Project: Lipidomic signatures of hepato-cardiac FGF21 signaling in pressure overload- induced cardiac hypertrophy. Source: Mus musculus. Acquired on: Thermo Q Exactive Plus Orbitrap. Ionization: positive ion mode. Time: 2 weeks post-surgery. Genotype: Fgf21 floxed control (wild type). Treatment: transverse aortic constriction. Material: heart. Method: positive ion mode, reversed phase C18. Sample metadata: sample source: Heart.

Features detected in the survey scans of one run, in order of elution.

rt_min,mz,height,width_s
5.68,290.1589,7.4e4,52
5.68,166.1222,7.2e4,27
5.69,783.5629,1.3e6,8
5.69,649.5186,8.2e5,9
5.69,746.5116,5.2e5,8
5.69,784.5849,3.2e5,7
5.69,893.5995,1.9e5,15
5.69,798.5636,1.6e5,8
5.69,388.2529,1.6e5,55
5.69,230.2472,1.3e5,50
5.69,496.4196,9.6e4,49
5.69,185.0762,9.0e4,11
5.69,750.5064,8.1e4,4
5.69,282.2783,7.7e4,47
5.71,844.5233,1.7e5,10
5.71,616.4623,1.2e5,51
5.71,274.1640,7.0e4,54
5.71,227.1748,6.9e4,47
5.71,330.3356,6.9e4,34
5.73,828.5495,1.3e6,9
5.73,510.3693,5.2e5,7
5.73,715.5740,4.8e5,9
5.73,907.6168,1.7e5,10
5.73,222.1483,9.2e4,42
5.73,196.1327,8.9e4,9
5.73,383.2793,7.7e4,11
5.73,870.5219,6.9e4,8
5.74,791.5765,1.4e6,19
5.74,935.6461,2.4e5,13
5.74,949.6619,2.0e5,12
5.74,850.2482,1.4e5,5
5.74,794.5077,9.6e4,16
5.74,760.4872,8.0e4,4
5.74,939.6773,7.8e4,10
5.75,802.5359,4.7e5,14
5.75,838.6047,3.4e5,13
5.75,765.0515,3.4e5,8
5.75,866.6265,1.3e5,13
5.75,805.5387,1.0e5,4
5.75,318.3146,7.0e4,33
5.77,762.5067,1.8e6,8
5.77,778.5367,8.4e5,22
5.77,814.6049,4.5e5,19
5.77,688.4904,2.7e5,8
5.77,828.5329,1.7e5,6
5.77,732.4963,1.4e5,9
5.77,894.6020,1.3e5,13
5.77,313.2727,1.0e5,20
5.77,908.6198,1.0e5,10
5.77,394.3516,9.4e4,40
5.77,786.5270,9.2e4,12
5.77,842.5907,8.3e4,17
5.77,845.5262,8.1e4,8
5.79,747.5170,1.7e6,9
5.79,854.5655,5.9e5,8
5.79,824.5779,3.2e5,11
5.79,337.2726,1.2e5,10
5.79,772.5266,9.5e4,7
5.81,769.4985,7.0e5,8
5.81,792.5765,5.4e5,12
5.81,890.6369,4.3e5,7
5.81,848.6360,3.2e5,7
5.81,834.6190,2.7e5,7
5.81,734.5779,2.6e5,7
5.81,810.5996,2.4e5,15
5.81,741.5508,1.4e5,8
5.81,752.5587,1.1e5,16
5.81,572.5242,1.0e5,5
5.81,852.6365,8.2e4,5
5.83,1034.7962,3.6e5,8
5.83,738.5425,3.0e5,11
5.83,877.6248,1.7e5,8
5.83,817.5930,1.2e5,7
5.83,664.5267,1.1e5,9
5.83,334.2212,9.8e4,47
5.83,426.8222,9.0e4,6
5.83,742.4783,8.3e4,7
5.83,791.4800,7.4e4,6
5.83,241.2461,7.0e4,7
5.83,625.5874,6.8e4,5
5.85,517.9017,1.0e6,7
5.85,841.5527,1.8e5,11
5.85,562.5187,1.5e5,5
5.87,866.5894,2.0e5,7
5.87,195.1222,1.7e5,14
5.87,846.5985,1.6e5,9
5.87,345.6031,1.3e5,6
5.88,613.5181,6.5e5,7
5.88,718.5378,6.1e5,18
5.88,890.5741,3.6e5,7
5.89,873.5463,2.1e5,7
5.89,394.0351,1.9e5,8
5.89,872.6258,9.4e4,7
5.89,198.1484,8.3e4,39
5.91,780.5379,2.5e5,7
5.91,821.5263,2.5e5,16
5.91,1195.3301,1.5e5,7
5.91,915.6774,1.3e5,14
5.91,904.5901,1.1e5,7
5.91,720.5438,8.1e4,10
